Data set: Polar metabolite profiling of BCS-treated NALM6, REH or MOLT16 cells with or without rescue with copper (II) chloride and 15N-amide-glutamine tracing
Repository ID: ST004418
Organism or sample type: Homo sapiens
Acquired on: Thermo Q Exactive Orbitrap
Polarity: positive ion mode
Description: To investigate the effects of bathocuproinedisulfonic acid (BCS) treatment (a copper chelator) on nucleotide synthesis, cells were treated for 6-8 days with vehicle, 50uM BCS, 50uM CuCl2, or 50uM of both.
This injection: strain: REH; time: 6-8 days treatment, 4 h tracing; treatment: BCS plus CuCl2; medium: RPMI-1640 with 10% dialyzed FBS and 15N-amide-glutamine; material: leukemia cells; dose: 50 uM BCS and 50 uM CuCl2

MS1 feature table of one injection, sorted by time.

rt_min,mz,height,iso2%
2.19,163.148,1.5e5,-
2.21,388.253,3.3e5,-
2.21,134.071,2.7e5,-
2.21,224.114,2.4e5,-
2.21,229.199,2.3e5,-
2.21,222.099,2.1e5,-
2.21,150.066,1.9e5,-
2.21,210.135,1.8e5,-
2.21,180.175,1.7e5,-
2.21,188.093,1.6e5,-
2.21,180.125,1.6e5,-
2.21,217.119,1.5e5,-
2.21,201.099,1.5e5,-
2.21,235.130,1.5e5,-
2.21,221.103,1.5e5,-
2.21,250.062,1.4e5,-
2.21,139.050,1.4e5,-
2.21,544.341,1.2e5,-
2.21,179.130,1.2e5,-
2.24,136.087,7.6e5,-
2.24,181.109,5.6e5,-
2.24,194.104,4.4e5,-
2.24,124.051,4.3e5,-
2.24,208.119,4.2e5,-
2.24,206.104,3.8e5,-
2.24,218.103,2.2e5,-
2.24,211.169,1.8e5,-
2.24,193.159,1.8e5,-
2.24,208.170,1.7e5,-
2.24,358.367,1.7e5,-
2.24,226.130,1.5e5,-
2.24,238.130,1.5e5,-
2.24,171.124,1.4e5,-
2.24,313.143,1.4e5,-
2.24,236.047,1.4e5,-
2.24,721.504,1.3e5,-
2.24,136.040,1.2e5,-
2.24,284.294,1.1e5,-
2.24,350.059,1.0e5,-
2.26,212.165,4.9e5,-
2.26,344.226,4.4e5,-
2.26,193.144,3.4e5,-
2.26,230.175,2.4e5,-
2.26,237.169,1.7e5,-
2.26,343.294,1.3e5,-
2.26,337.103,1.2e5,-
2.26,206.140,1.2e5,-
2.29,312.114,1.3e5,-
2.29,183.102,1.1e5,-
2.31,178.123,5.4e5,-
2.31,702.536,1.2e5,-
2.31,163.112,1.1e5,-
2.31,327.200,1.1e5,-
2.34,300.200,5.7e5,-
2.34,157.136,4.3e5,-
2.34,283.174,3.8e5,-
2.34,300.288,1.2e5,-
2.36,222.032,4.3e5,-
2.36,427.094,2.0e5,-
2.39,256.175,3.6e5,-
2.39,207.124,1.9e5,-
2.39,180.102,1.3e5,-
2.41,445.051,5.3e5,-
2.41,195.088,3.1e5,-
2.41,209.104,3.0e5,-
2.41,198.149,2.9e5,-
2.41,178.098,2.2e5,-
2.41,460.081,2.0e5,-
2.41,529.049,1.9e5,-
2.41,196.109,1.4e5,-
2.43,325.102,5.5e5,-
2.43,349.067,3.5e5,-
2.43,164.082,3.1e5,-
2.43,555.042,2.5e5,-
2.43,180.088,2.2e5,-
2.43,139.062,2.0e5,-
2.43,365.007,1.9e5,-
2.43,219.057,1.8e5,-
2.43,199.119,1.7e5,-
2.43,220.072,1.7e5,-
2.43,154.061,1.6e5,-
2.43,393.158,1.6e5,-
2.43,242.175,1.6e5,-
2.43,170.097,1.6e5,-
2.43,398.046,1.5e5,-
2.43,817.645,1.4e5,-
2.43,235.130,1.4e5,-
2.43,180.113,1.4e5,-
2.43,200.103,1.2e5,-
2.46,446.992,6.7e5,-
2.46,240.063,6.3e5,-
2.46,120.068,4.7e5,-
2.46,193.109,4.5e5,-
2.46,170.093,4.4e5,-
2.46,151.087,4.2e5,-
2.46,462.966,3.5e5,-
2.46,123.067,3.2e5,-
2.46,220.119,3.2e5,-
2.46,171.088,3.1e5,-
2.46,213.099,3.1e5,-
2.46,135.055,3.0e5,-
2.46,168.077,2.9e5,-
2.46,182.093,2.7e5,-
2.46,283.029,2.6e5,-
2.46,191.093,2.5e5,-
2.46,282.108,2.3e5,-
2.46,298.102,2.3e5,-
2.46,147.055,2.2e5,-
2.46,205.109,2.2e5,-
2.46,182.104,2.1e5,-
2.46,232.119,2.0e5,-
2.46,222.135,1.9e5,-
2.46,181.072,1.9e5,-
2.46,169.072,1.9e5,-
2.46,234.134,1.9e5,-
2.46,236.114,1.9e5,-
2.46,210.099,1.8e5,-
2.46,196.097,1.7e5,-
2.46,223.119,1.7e5,-
2.46,212.149,1.7e5,-
2.46,217.119,1.7e5,-
2.46,192.088,1.6e5,-
2.46,250.129,1.6e5,-
2.46,139.123,1.5e5,-
2.46,233.114,1.5e5,-
2.46,216.124,1.5e5,-
2.46,211.046,1.4e5,-
2.46,177.077,1.4e5,-
2.46,180.077,1.3e5,-
2.46,167.155,1.3e5,-
2.46,150.027,1.1e5,-
2.46,160.072,1.1e5,-
2.48,194.093,1.9e5,-
2.48,208.108,1.6e5,-
2.48,167.073,1.5e5,-
2.48,461.009,1.5e5,-
2.51,239.164,1.4e5,-
2.53,136.063,7.5e5,-
2.53,168.079,2.1e5,-
2.53,276.195,1.3e5,-
2.53,155.129,1.0e5,-
2.53,290.240,9.0e4,-
2.56,208.016,1.9e5,-
2.58,241.081,2.2e5,-
2.58,151.050,1.5e5,-
2.58,226.083,1.5e5,-
2.58,249.086,1.3e5,-
2.58,193.078,1.2e5,-
2.58,309.226,8.1e4,-
2.61,470.068,7.6e5,-
2.61,543.067,6.7e5,-
2.61,167.074,3.2e5,-
2.61,138.092,2.0e5,-
2.61,781.119,1.4e5,-
2.61,128.071,1.3e5,-
2.61,798.593,1.1e5,-
2.61,142.123,1.1e5,-
2.61,224.103,1.0e5,-
2.61,107.060,1.0e5,-
2.61,181.026,9.9e4,-
2.63,114.091,7.9e5,-
2.63,355.112,7.1e5,-
2.63,431.035,5.2e5,-
2.63,168.079,2.3e5,-
2.63,440.115,1.8e5,-
2.63,194.081,1.5e5,-
2.63,300.070,1.1e5,-
2.63,250.118,1.0e5,-
2.65,168.088,1.2e5,-
2.65,579.135,1.1e5,-
2.65,221.092,9.9e4,-
2.68,279.096,3.0e5,-
2.68,271.055,1.3e5,-
2.68,312.114,1.1e5,-
2.68,189.114,1.0e5,-
2.70,351.081,5.4e5,-
2.70,323.086,5.0e5,-
2.70,124.063,2.5e5,-
2.70,310.110,1.4e5,-
2.70,179.082,1.1e5,-
2.70,600.008,9.2e4,-
2.70,313.142,8.7e4,-
2.73,170.045,6.3e5,-
2.73,169.097,4.7e5,-
2.73,168.123,2.7e5,-
2.73,583.002,2.6e5,-
2.73,167.088,1.9e5,-
2.73,251.102,1.8e5,-
2.73,283.091,1.6e5,-
2.73,420.318,1.0e5,-
2.73,146.093,1.0e5,-
2.75,188.056,3.6e5,-
2.75,233.914,2.8e5,-
2.75,300.089,1.3e5,-
2.75,585.001,1.3e5,-
2.75,182.191,9.0e4,-
2.78,197.092,5.8e5,-
2.78,235.913,2.3e5,-
2.78,103.955,2.3e5,-
2.80,347.080,1.4e5,-
